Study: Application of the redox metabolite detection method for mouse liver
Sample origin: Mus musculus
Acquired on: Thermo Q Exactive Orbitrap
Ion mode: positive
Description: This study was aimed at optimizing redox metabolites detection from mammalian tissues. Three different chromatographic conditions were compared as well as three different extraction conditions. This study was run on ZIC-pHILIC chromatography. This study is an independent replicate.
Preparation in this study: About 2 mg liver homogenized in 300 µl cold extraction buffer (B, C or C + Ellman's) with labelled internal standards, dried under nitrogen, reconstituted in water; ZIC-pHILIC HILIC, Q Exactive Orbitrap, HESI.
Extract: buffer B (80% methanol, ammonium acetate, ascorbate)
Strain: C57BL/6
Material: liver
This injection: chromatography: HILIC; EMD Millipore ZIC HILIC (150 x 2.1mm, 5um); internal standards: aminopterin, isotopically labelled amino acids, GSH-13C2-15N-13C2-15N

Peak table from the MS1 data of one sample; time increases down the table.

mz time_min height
111.055 8.91 6.1e4
158.996 8.91 4.5e4
265.179 8.91 4.5e4
125.000 8.94 2.0e5
261.120 8.94 1.7e5
330.008 8.94 1.4e5
98.984 8.94 1.2e5
495.067 8.94 1.2e5
620.080 8.94 9.6e4
270.010 8.94 9.2e4
420.015 8.94 6.6e4
90.052 8.94 5.7e4
783.570 8.94 5.0e4
72.081 8.94 4.7e4
150.103 8.94 3.7e4
441.297 8.94 3.6e4
198.097 8.96 2.1e5
350.181 8.96 1.9e5
361.165 8.96 1.6e5
585.555 8.96 1.4e5
231.093 8.96 1.4e5
320.091 8.96 1.3e5
282.221 8.96 8.5e4
203.103 8.96 8.3e4
453.068 8.96 7.2e4
140.082 8.96 7.1e4
144.102 8.96 6.8e4
364.117 8.96 6.6e4
457.531 8.96 6.2e4
343.164 8.96 5.2e4
94.062 8.96 5.1e4
515.212 8.96 4.8e4
361.087 8.96 4.8e4
91.053 8.96 4.4e4
232.154 8.99 1.5e5
137.046 8.99 1.4e5
590.113 8.99 1.4e5
389.179 8.99 1.3e5
127.032 8.99 1.3e5
116.071 8.99 1.2e5
